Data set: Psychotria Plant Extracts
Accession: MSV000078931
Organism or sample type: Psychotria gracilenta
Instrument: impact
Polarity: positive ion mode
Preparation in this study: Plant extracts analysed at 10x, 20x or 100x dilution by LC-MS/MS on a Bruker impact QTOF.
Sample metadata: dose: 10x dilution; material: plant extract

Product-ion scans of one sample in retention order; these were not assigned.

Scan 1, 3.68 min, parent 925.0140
[922.013, 1000]
[923.016, 416]
[677.969, 166]
[789.995, 137]
[321.930, 82]
[565.964, 80]
[791.004, 63]
[247.936, 56]
[453.946, 49]
[250.912, 48]
[319.929, 43]
[678.978, 43]

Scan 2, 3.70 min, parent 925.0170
[922.013, 1000]
[923.009, 309]
[789.986, 78]
[677.983, 76]
[453.953, 55]
[321.933, 53]
[545.959, 51]
[247.928, 44]
[565.962, 43]
[359.960, 42]
[678.972, 42]

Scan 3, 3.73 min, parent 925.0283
[922.011, 1000]
[923.015, 382]
[677.984, 151]
[565.962, 73]
[789.996, 47]
[790.992, 47]
[341.947, 43]
[453.945, 42]

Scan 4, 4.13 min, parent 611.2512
[317.119, 1000]
[185.044, 162]
[318.120, 136]
[172.101, 130]
[340.082, 120]
[130.982, 110]
[352.096, 107]
[404.198, 107]
[238.879, 99]
[411.202, 99]
[183.113, 93]
[152.058, 91]
[316.884, 89]
[335.036, 89]
[129.107, 87]
[207.987, 85]
[209.068, 85]
[270.041, 85]
[280.129, 85]
[301.059, 85]
[317.053, 85]
[525.117, 85]

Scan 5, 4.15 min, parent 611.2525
[317.121, 1000]
[185.042, 179]
[226.115, 145]
[173.129, 109]
[163.044, 102]
[327.094, 102]
[199.145, 101]
[318.124, 97]
[322.171, 95]
[155.068, 89]
[279.346, 89]
[440.202, 87]
[424.981, 85]
[155.134, 83]
[291.110, 82]
[262.175, 78]
[203.054, 77]
[280.895, 77]
[390.138, 77]
[129.100, 75]
[198.121, 75]
[311.178, 75]

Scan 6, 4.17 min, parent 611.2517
[317.119, 1000]
[318.123, 159]
[185.042, 122]
[203.051, 71]
[187.114, 68]
[226.119, 59]
[242.151, 59]
[310.185, 58]
[227.108, 57]
[461.276, 57]
[319.122, 54]
[223.139, 52]
[316.285, 52]
[159.000, 50]
[299.810, 49]
[376.994, 49]
[207.030, 48]
[243.167, 48]
[286.055, 48]
[309.039, 48]
[196.955, 47]
[204.065, 47]

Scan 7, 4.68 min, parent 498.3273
[169.134, 1000]
[197.127, 436]
[286.175, 335]
[120.082, 174]
[170.139, 171]
[189.126, 157]
[198.126, 142]
[287.172, 107]
[228.944, 95]
[221.110, 93]
[169.055, 90]
[479.200, 86]
[273.049, 84]
[137.077, 81]
[248.918, 81]
[369.141, 78]
[400.254, 78]
[110.067, 76]
[169.003, 76]
[237.025, 76]
[323.161, 76]
[146.064, 75]

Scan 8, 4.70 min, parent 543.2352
[336.124, 1000]
[184.075, 538]
[212.076, 478]
[186.055, 361]
[543.235, 361]
[137.060, 296]
[337.118, 265]
[151.074, 224]
[213.077, 173]
[120.080, 168]
[381.176, 161]
[541.233, 159]
[158.068, 152]
[214.079, 148]
[304.095, 146]
[145.034, 139]
[200.069, 139]
[261.119, 132]
[260.084, 130]
[197.100, 128]
[198.051, 128]
[201.034, 126]

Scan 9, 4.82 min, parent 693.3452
[136.078, 1000]
[233.127, 963]
[261.122, 674]
[159.115, 635]
[330.138, 491]
[348.152, 415]
[187.109, 376]
[183.150, 362]
[461.231, 312]
[211.144, 301]
[234.134, 287]
[580.261, 250]
[137.085, 200]
[433.235, 193]
[223.105, 177]
[349.160, 177]
[374.210, 174]
[184.156, 167]
[443.230, 163]
[251.097, 151]
[105.064, 147]
[357.201, 145]

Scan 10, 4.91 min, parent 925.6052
[922.010, 1000]
[923.008, 350]
[789.988, 159]
[677.979, 87]
[924.002, 76]
[187.109, 70]
[434.943, 68]
[565.959, 62]
[342.913, 62]
[790.986, 49]
[451.973, 46]
[922.162, 44]
[453.949, 42]
[566.976, 41]

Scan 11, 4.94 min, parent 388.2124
[118.070, 1000]
[130.065, 809]
[159.092, 662]
[129.101, 636]
[225.133, 386]
[119.073, 364]
[160.094, 296]
[132.083, 245]
[170.060, 233]
[117.038, 231]
[217.117, 227]
[131.067, 203]
[183.148, 187]
[254.151, 187]
[210.159, 177]
[274.156, 177]
[136.076, 171]
[142.063, 167]
[239.106, 161]
[181.130, 159]
[238.155, 157]
[134.096, 153]

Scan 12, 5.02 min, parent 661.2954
[294.115, 1000]
[616.241, 393]
[339.171, 367]
[137.060, 364]
[336.125, 351]
[177.055, 333]
[617.248, 311]
[498.177, 295]
[295.111, 285]
[317.132, 229]
[145.022, 219]
[212.070, 201]
[279.086, 177]
[661.290, 172]
[262.084, 169]
[225.760, 164]
[153.061, 161]
[183.148, 156]
[499.177, 150]
[297.083, 145]
[451.155, 142]
[179.061, 140]

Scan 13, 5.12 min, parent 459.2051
[145.030, 1000]
[177.055, 575]
[457.311, 310]
[172.110, 291]
[150.065, 243]
[457.240, 228]
[160.080, 216]
[175.038, 212]
[149.058, 199]
[178.060, 192]
[162.026, 180]
[217.159, 144]
[120.082, 137]
[159.093, 137]
[173.116, 137]
[209.108, 132]
[149.106, 130]
[146.032, 127]
[305.088, 127]
[128.104, 125]
[252.179, 123]
[100.072, 120]

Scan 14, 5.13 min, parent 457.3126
[177.055, 1000]
[145.028, 425]
[457.308, 191]
[149.062, 151]
[117.034, 141]
[178.057, 132]
[153.056, 129]
[160.077, 107]
[146.033, 90]
[137.059, 87]
[120.082, 84]
[128.107, 80]
[285.187, 78]
[229.149, 67]
[129.107, 64]
[105.074, 61]
[110.080, 61]
[144.125, 61]
[221.131, 59]
[113.073, 57]
[147.120, 56]
[105.031, 55]

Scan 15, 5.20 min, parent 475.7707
[120.081, 1000]
[207.113, 848]
[183.148, 764]
[169.133, 441]
[130.087, 416]
[343.233, 407]
[136.074, 333]
[162.094, 330]
[147.113, 306]
[246.179, 298]
[144.082, 263]
[211.146, 256]
[129.103, 228]
[148.118, 210]
[197.125, 199]
[103.055, 190]
[208.112, 179]
[121.083, 154]
[471.265, 143]
[261.122, 142]
[249.155, 127]
[360.181, 125]

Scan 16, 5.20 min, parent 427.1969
[120.080, 1000]
[200.071, 471]
[217.100, 426]
[175.086, 418]
[121.086, 333]
[103.053, 320]
[228.072, 209]
[134.061, 204]
[130.063, 201]
[166.086, 188]
[182.060, 188]
[221.090, 182]
[323.143, 180]
[246.080, 175]
[177.085, 169]
[201.078, 164]
[147.092, 159]
[407.659, 148]
[263.201, 146]
[117.070, 140]
[189.112, 140]
[157.064, 138]

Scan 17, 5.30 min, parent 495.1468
[193.051, 1000]
[161.024, 552]
[133.028, 278]
[377.085, 267]
[162.026, 225]
[194.055, 167]
[277.063, 151]
[183.094, 137]
[129.103, 135]
[231.054, 135]
[165.055, 130]
[160.018, 123]
[160.109, 123]
[193.006, 123]
[132.043, 121]
[298.123, 121]
[154.120, 118]
[304.143, 116]
[410.266, 116]
[121.085, 111]
[123.124, 111]
[352.115, 111]

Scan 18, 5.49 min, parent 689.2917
[336.120, 1000]
[364.114, 673]
[365.133, 313]
[354.129, 271]
[337.113, 241]
[184.079, 234]
[689.290, 227]
[167.070, 224]
[158.061, 217]
[338.129, 206]
[166.060, 189]
[228.070, 171]
[362.121, 168]
[372.193, 166]
[571.201, 159]
[276.104, 154]
[259.103, 152]
[322.108, 150]
[401.134, 147]
[120.087, 140]
[159.111, 138]
[185.092, 138]

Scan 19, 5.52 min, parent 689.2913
[336.123, 1000]
[364.117, 449]
[571.230, 271]
[304.097, 246]
[322.104, 228]
[337.123, 228]
[382.127, 215]
[353.134, 213]
[689.290, 210]
[182.061, 198]
[210.057, 192]
[346.104, 191]
[308.129, 178]
[338.137, 173]
[354.131, 161]
[553.223, 145]
[309.105, 134]
[167.067, 128]
[365.117, 126]
[326.146, 125]
[183.073, 120]
[355.139, 118]

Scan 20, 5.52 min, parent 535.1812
[177.055, 1000]
[145.029, 551]
[188.067, 340]
[178.061, 271]
[201.056, 232]
[305.081, 178]
[146.033, 176]
[117.033, 170]
[149.061, 166]
[229.095, 124]
[276.083, 122]
[262.065, 120]
[105.066, 110]
[173.139, 110]
[133.921, 106]
[176.977, 106]
[307.052, 106]
[104.958, 104]
[430.200, 104]
[172.114, 101]
[137.102, 97]
[317.047, 97]

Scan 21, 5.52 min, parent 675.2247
[177.055, 1000]
[557.156, 344]
[675.223, 301]
[178.061, 262]
[145.028, 166]
[575.186, 151]
[147.045, 133]
[557.245, 133]
[554.149, 129]
[134.032, 121]
[437.741, 115]
[139.054, 112]
[253.049, 112]
[187.112, 110]
[455.136, 110]
[146.122, 106]
[250.072, 106]
[328.969, 106]
[338.097, 106]
[400.210, 106]
[146.038, 102]
[175.075, 100]

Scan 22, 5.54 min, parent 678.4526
[678.454, 1000]
[380.246, 323]
[177.055, 314]
[505.349, 222]
[493.351, 160]
[145.028, 147]
[178.061, 146]
[406.304, 136]
[643.422, 131]
[120.078, 118]
[406.277, 109]
[173.137, 108]
[644.416, 102]
[414.129, 100]
[298.113, 97]
[576.176, 96]
[371.107, 92]
[137.090, 84]
[434.271, 81]
[286.147, 77]
[675.234, 77]
[262.136, 76]

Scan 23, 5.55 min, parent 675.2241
[177.056, 1000]
[575.171, 282]
[557.159, 248]
[145.026, 236]
[493.335, 225]
[320.202, 166]
[178.059, 149]
[321.100, 142]
[325.104, 142]
[660.449, 142]
[159.093, 138]
[303.181, 134]
[328.236, 121]
[407.277, 121]
[505.711, 121]
[127.045, 119]
[362.850, 119]
[302.033, 115]
[348.212, 115]
[375.138, 113]
[229.122, 110]
[176.000, 108]

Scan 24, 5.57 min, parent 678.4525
[678.448, 1000]
[177.054, 455]
[644.419, 157]
[676.225, 152]
[557.127, 146]
[145.028, 141]
[493.330, 141]
[337.121, 116]
[240.095, 110]
[286.180, 107]
[293.194, 107]
[444.819, 107]
[269.077, 105]
[361.161, 105]
[433.268, 105]
[487.175, 103]
[193.053, 101]
[241.089, 101]
[390.239, 99]
[355.112, 96]
[406.267, 96]
[488.159, 96]

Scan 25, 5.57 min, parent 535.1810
[177.056, 1000]
[117.035, 574]
[494.243, 217]
[145.030, 194]
[175.042, 177]
[434.097, 157]
[137.062, 154]
[141.113, 154]
[249.075, 154]
[195.116, 149]
[138.014, 143]
[162.066, 140]
[188.077, 140]
[294.091, 140]
[127.046, 137]
[129.010, 137]
[230.090, 137]
[295.086, 137]
[209.085, 134]
[218.872, 134]
[220.117, 131]
[166.012, 129]

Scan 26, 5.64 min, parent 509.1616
[207.065, 1000]
[175.039, 553]
[147.044, 185]
[208.068, 125]
[176.043, 98]
[391.100, 87]
[229.046, 81]
[409.112, 49]
[119.050, 44]

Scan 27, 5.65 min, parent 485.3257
[207.065, 1000]
[175.039, 611]
[147.045, 222]
[208.069, 112]
[119.050, 102]
[176.042, 84]
[179.070, 41]

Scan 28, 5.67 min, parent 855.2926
[207.066, 1000]
[175.038, 293]
[369.117, 254]
[352.105, 204]
[208.070, 144]
[127.043, 112]
[351.106, 106]
[509.165, 106]
[319.191, 90]
[370.122, 87]
[338.081, 84]
[365.090, 82]
[401.130, 82]
[271.066, 79]
[577.305, 78]
[374.213, 76]
[368.911, 74]
[778.634, 74]
[219.073, 73]
[410.113, 73]
[211.050, 71]
[366.129, 70]

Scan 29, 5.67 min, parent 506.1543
[207.066, 1000]
[175.040, 565]
[147.044, 156]
[391.099, 104]
[176.042, 90]
[119.050, 73]
[208.069, 71]
[409.112, 67]
[229.047, 57]

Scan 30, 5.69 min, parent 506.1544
[207.065, 1000]
[175.038, 479]
[147.045, 134]
[208.069, 108]
[119.050, 102]
[409.108, 95]
[229.048, 68]
[391.095, 60]
[127.039, 41]

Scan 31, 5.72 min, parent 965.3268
[479.153, 1000]
[509.161, 875]
[177.054, 604]
[480.155, 290]
[207.065, 284]
[510.164, 218]
[339.105, 214]
[208.066, 201]
[409.111, 177]
[178.062, 157]
[361.090, 154]
[145.027, 145]
[391.097, 125]
[175.036, 108]
[362.090, 93]
[321.097, 83]
[369.117, 81]
[380.108, 80]
[392.019, 78]
[511.173, 76]
[249.985, 73]
[262.110, 73]

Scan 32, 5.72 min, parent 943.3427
[177.054, 1000]
[207.065, 972]
[339.108, 378]
[369.119, 337]
[208.070, 217]
[321.095, 184]
[175.038, 155]
[370.126, 124]
[178.058, 111]
[351.106, 93]
[195.066, 79]
[145.030, 76]
[225.077, 69]
[340.112, 64]
[483.155, 57]
[147.043, 50]
[481.158, 49]
[261.075, 48]
[127.040, 48]
[179.059, 47]
[248.989, 43]
[393.028, 41]

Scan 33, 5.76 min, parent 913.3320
[177.054, 1000]
[339.103, 391]
[178.057, 239]
[321.098, 166]
[195.066, 117]
[341.111, 98]
[145.026, 90]
[340.108, 76]
[322.097, 72]
[495.112, 71]
[909.769, 62]
[137.062, 51]
[338.787, 49]
[490.334, 48]
[125.066, 47]
[479.156, 47]
[147.105, 47]
[227.084, 46]
[251.124, 46]
[327.054, 45]
[527.116, 45]
[263.084, 44]

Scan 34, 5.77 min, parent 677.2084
[177.055, 1000]
[149.060, 164]
[127.040, 148]
[145.028, 141]
[178.058, 134]
[325.109, 91]
[137.061, 89]
[339.105, 83]
[321.094, 79]
[97.030, 74]
[207.061, 69]
[439.225, 63]
[99.006, 58]
[353.081, 58]
[227.114, 57]
[253.096, 57]
[338.079, 57]
[353.118, 55]
[208.071, 53]
[152.815, 52]
[225.073, 52]
[229.059, 52]

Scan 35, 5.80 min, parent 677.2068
[177.055, 1000]
[149.058, 292]
[145.030, 251]
[178.059, 194]
[184.083, 194]
[147.042, 188]
[561.242, 184]
[297.107, 166]
[381.188, 160]
[308.135, 142]
[339.103, 138]
[130.081, 128]
[247.060, 121]
[102.054, 119]
[383.211, 119]
[498.180, 113]
[543.234, 113]
[167.212, 111]
[204.066, 111]
[127.044, 109]
[343.076, 109]
[160.147, 105]

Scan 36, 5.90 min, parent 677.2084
[127.040, 1000]
[405.110, 449]
[109.028, 323]
[293.080, 265]
[241.086, 253]
[353.108, 244]
[261.050, 236]
[99.007, 176]
[137.061, 166]
[265.090, 164]
[110.036, 159]
[175.038, 159]
[244.056, 159]
[149.061, 157]
[145.049, 155]
[97.029, 153]
[297.109, 153]
[407.107, 143]
[272.106, 141]
[325.106, 141]
[201.057, 133]
[225.039, 131]

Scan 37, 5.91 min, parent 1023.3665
[523.177, 1000]
[207.064, 613]
[524.183, 426]
[391.105, 182]
[208.065, 166]
[369.120, 143]
[525.127, 125]
[409.105, 99]
[175.041, 76]
[229.046, 75]
[509.168, 62]
[525.165, 56]
[177.053, 46]
[218.958, 45]
[543.134, 43]
[405.034, 41]
[435.113, 41]
[393.105, 40]

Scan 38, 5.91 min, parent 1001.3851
[207.065, 1000]
[369.119, 375]
[351.107, 254]
[208.069, 243]
[175.040, 218]
[510.165, 101]
[511.169, 96]
[393.100, 70]
[370.118, 65]
[391.097, 63]
[176.046, 58]
[509.157, 54]
[543.135, 52]
[525.121, 49]
[225.072, 43]
[147.042, 42]
[365.060, 42]

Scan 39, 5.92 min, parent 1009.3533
[509.162, 1000]
[391.099, 350]
[207.065, 337]
[523.178, 243]
[409.109, 233]
[510.167, 222]
[392.101, 91]
[208.069, 88]
[369.117, 76]
[511.165, 75]
[410.117, 74]
[229.046, 71]
[524.179, 57]

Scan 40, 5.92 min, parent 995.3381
[509.164, 1000]
[510.163, 274]
[207.066, 270]
[391.098, 241]
[409.108, 152]
[511.162, 53]
[351.112, 51]
[229.050, 50]
[393.098, 48]
[175.038, 47]
[369.115, 46]
[373.084, 40]

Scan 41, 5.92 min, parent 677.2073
[177.055, 1000]
[127.040, 670]
[145.030, 468]
[145.050, 366]
[325.104, 276]
[149.060, 219]
[229.043, 195]
[151.042, 190]
[183.025, 181]
[137.061, 176]
[293.078, 173]
[321.104, 169]
[294.085, 164]
[342.173, 164]
[353.091, 164]
[109.029, 159]
[207.065, 157]
[307.101, 157]
[302.116, 147]
[146.984, 140]
[178.061, 138]
[97.031, 133]

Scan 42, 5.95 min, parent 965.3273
[509.164, 1000]
[493.165, 606]
[177.055, 517]
[391.101, 371]
[207.066, 310]
[479.148, 256]
[510.166, 217]
[361.086, 205]
[409.108, 193]
[379.097, 142]
[494.168, 141]
[175.041, 105]
[339.106, 100]
[362.095, 96]
[480.151, 91]
[375.019, 82]
[481.154, 78]
[208.066, 74]
[369.114, 69]
[495.127, 69]
[392.102, 66]
[178.056, 65]

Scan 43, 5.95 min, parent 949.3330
[493.167, 1000]
[479.152, 762]
[177.056, 521]
[361.089, 291]
[379.100, 197]
[480.155, 172]
[494.170, 162]
[339.107, 91]
[362.093, 78]
[178.058, 75]
[481.156, 48]
[199.038, 47]
[321.096, 45]

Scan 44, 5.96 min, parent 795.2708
[177.055, 1000]
[145.028, 334]
[339.108, 268]
[473.144, 147]
[479.141, 125]
[311.095, 122]
[321.098, 118]
[354.103, 113]
[353.091, 110]
[340.109, 104]
[178.058, 99]
[229.053, 85]
[323.107, 85]
[361.074, 72]
[127.036, 71]
[103.133, 60]
[176.981, 58]
[100.058, 56]
[124.149, 56]
[134.033, 52]
[509.284, 51]
[195.060, 50]

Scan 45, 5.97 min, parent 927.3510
[177.055, 1000]
[339.107, 452]
[178.057, 121]
[321.097, 88]
[145.028, 60]
[340.109, 58]
[195.066, 54]
[127.040, 42]

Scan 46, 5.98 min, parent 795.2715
[177.056, 1000]
[145.026, 333]
[353.099, 256]
[339.112, 249]
[311.092, 201]
[341.115, 199]
[340.107, 196]
[479.164, 179]
[321.149, 128]
[495.116, 124]
[642.360, 117]
[458.250, 115]
[361.110, 108]
[146.034, 104]
[205.090, 104]
[288.197, 104]
[424.652, 104]
[249.059, 102]
[167.076, 99]
[261.153, 99]
[321.081, 99]
[322.109, 99]

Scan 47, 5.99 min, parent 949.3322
[479.153, 1000]
[493.164, 832]
[177.055, 590]
[361.090, 588]
[379.098, 321]
[480.155, 298]
[494.169, 271]
[495.171, 132]
[339.105, 131]
[178.059, 105]
[199.041, 95]
[362.100, 92]
[233.082, 78]
[481.152, 78]
[145.028, 76]
[482.174, 57]
[261.061, 51]
[188.790, 50]
[398.122, 50]
[95.903, 49]
[511.172, 48]
[340.102, 47]

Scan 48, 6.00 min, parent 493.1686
[177.055, 1000]
[361.094, 243]
[178.059, 207]
[199.038, 191]
[145.027, 187]
[120.086, 131]
[380.102, 107]
[149.059, 101]
[379.101, 96]
[146.031, 91]
[165.090, 79]
[210.073, 75]
[230.081, 75]
[186.169, 68]
[317.126, 68]
[124.053, 67]
[345.994, 65]
[159.890, 64]
[184.949, 61]
[294.082, 61]
[300.044, 61]
[116.947, 60]

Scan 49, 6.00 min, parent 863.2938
[479.153, 1000]
[407.129, 493]
[177.056, 259]
[480.155, 250]
[361.089, 238]
[379.100, 163]
[408.135, 91]
[199.036, 76]
[362.092, 65]
[105.033, 63]
[307.079, 43]
[343.078, 41]
[481.155, 40]

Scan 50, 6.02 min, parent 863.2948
[479.153, 1000]
[407.131, 525]
[480.156, 438]
[361.086, 368]
[177.055, 269]
[379.096, 236]
[199.037, 226]
[408.134, 215]
[362.095, 122]
[267.084, 103]
[481.150, 99]
[307.078, 89]
[105.035, 83]
[261.073, 74]
[343.068, 72]
[409.147, 69]
[289.066, 62]
[141.051, 58]
[441.112, 56]
[125.891, 53]
[473.955, 50]
[339.109, 49]

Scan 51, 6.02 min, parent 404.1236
[105.035, 1000]
[160.991, 110]
[127.038, 109]
[289.067, 95]
[193.016, 93]
[307.082, 89]
[175.006, 80]
[197.014, 75]
[211.026, 63]
[98.977, 60]
[179.001, 56]
[303.054, 56]
[323.038, 56]
[287.022, 53]
[253.032, 52]
[239.023, 46]
[305.033, 46]
[267.084, 43]

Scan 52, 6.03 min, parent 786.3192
[407.130, 1000]
[105.034, 257]
[267.086, 204]
[289.070, 172]
[307.080, 89]
[249.076, 43]
[127.039, 42]

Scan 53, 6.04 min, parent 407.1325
[105.034, 1000]
[106.039, 141]
[127.040, 125]
[307.078, 103]
[289.070, 83]
[179.004, 68]
[175.008, 68]
[407.132, 64]
[197.012, 54]
[160.990, 54]
[193.019, 53]
[265.046, 53]
[97.028, 52]
[143.031, 51]
[229.039, 46]
[123.045, 43]
[243.991, 42]

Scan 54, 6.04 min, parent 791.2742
[407.131, 1000]
[289.066, 256]
[408.135, 206]
[105.035, 195]
[307.079, 87]
[127.039, 84]
[267.086, 71]
[290.072, 69]
[409.135, 68]

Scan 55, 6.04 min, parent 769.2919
[105.035, 1000]
[267.089, 643]
[145.050, 230]
[127.041, 155]
[268.087, 148]
[250.084, 146]
[249.072, 114]
[123.044, 112]
[466.106, 112]
[310.360, 105]
[231.065, 100]
[260.723, 100]
[281.045, 100]
[183.005, 95]
[463.146, 91]
[170.097, 90]
[481.153, 90]
[106.040, 88]
[137.074, 88]
[160.079, 88]
[209.019, 88]
[323.136, 84]

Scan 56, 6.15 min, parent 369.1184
[147.046, 1000]
[175.040, 894]
[119.050, 821]
[207.065, 529]
[179.070, 198]
[208.070, 181]
[176.044, 169]
[148.047, 150]
[149.023, 112]
[132.021, 95]
[157.037, 92]
[127.038, 80]
[146.038, 66]
[128.952, 63]
[145.030, 61]
[177.048, 58]
[192.042, 57]
[129.033, 55]
[118.044, 54]
[193.086, 51]
[120.056, 45]
[115.057, 45]

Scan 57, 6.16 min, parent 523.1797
[207.065, 1000]
[175.041, 610]
[409.111, 526]
[391.099, 383]
[410.110, 272]
[229.051, 237]
[208.069, 180]
[119.049, 175]
[176.042, 166]
[147.046, 130]
[281.039, 121]
[411.114, 112]
[261.079, 110]
[167.073, 103]
[187.047, 102]
[392.108, 100]
[221.081, 90]
[488.481, 90]
[127.043, 88]
[131.059, 87]
[174.131, 82]
[153.088, 81]

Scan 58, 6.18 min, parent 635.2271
[337.108, 1000]
[305.081, 447]
[290.056, 370]
[201.052, 275]
[277.083, 258]
[325.106, 252]
[137.061, 226]
[326.113, 224]
[338.112, 213]
[161.059, 208]
[265.084, 206]
[199.176, 204]
[306.082, 183]
[307.096, 183]
[309.113, 174]
[262.063, 166]
[202.060, 153]
[249.095, 150]
[323.091, 144]
[221.093, 136]
[213.059, 129]
[278.091, 129]

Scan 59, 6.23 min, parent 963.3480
[493.167, 1000]
[361.089, 332]
[177.055, 313]
[494.171, 293]
[379.099, 146]
[362.092, 72]
[178.060, 65]
[380.101, 62]
[495.168, 60]
[199.036, 48]

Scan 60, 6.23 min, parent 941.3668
[177.055, 1000]
[339.107, 241]
[178.057, 229]
[321.096, 169]
[145.029, 112]
[195.065, 69]
[340.110, 68]
[470.215, 52]
[215.067, 51]
[149.061, 46]
[303.089, 45]
[179.058, 44]
[323.121, 41]
[322.106, 40]

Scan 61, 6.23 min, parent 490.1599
[177.055, 1000]
[145.029, 597]
[379.099, 271]
[361.089, 209]
[149.059, 146]
[199.038, 135]
[117.035, 107]
[178.057, 90]
[275.022, 77]
[146.033, 66]
[247.023, 49]
[293.035, 47]

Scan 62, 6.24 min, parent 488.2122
[177.056, 1000]
[145.029, 269]
[146.031, 149]
[293.034, 135]
[232.007, 124]
[265.080, 107]
[308.045, 97]
[307.053, 96]
[335.052, 94]
[311.046, 89]
[379.090, 86]
[117.035, 85]
[231.075, 83]
[166.092, 79]
[178.056, 74]
[251.027, 74]
[389.099, 74]
[149.059, 73]
[336.067, 73]
[157.061, 72]
[243.009, 72]
[127.038, 68]

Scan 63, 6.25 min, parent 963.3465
[493.165, 1000]
[361.092, 384]
[494.166, 266]
[379.091, 153]
[177.056, 138]
[939.531, 138]
[816.140, 107]
[378.142, 105]
[207.110, 103]
[199.033, 99]
[312.140, 99]
[835.322, 99]
[864.108, 99]
[170.102, 96]
[206.089, 96]
[259.064, 94]
[424.198, 94]
[718.203, 92]
[163.145, 90]
[335.218, 90]
[168.060, 88]
[740.206, 88]
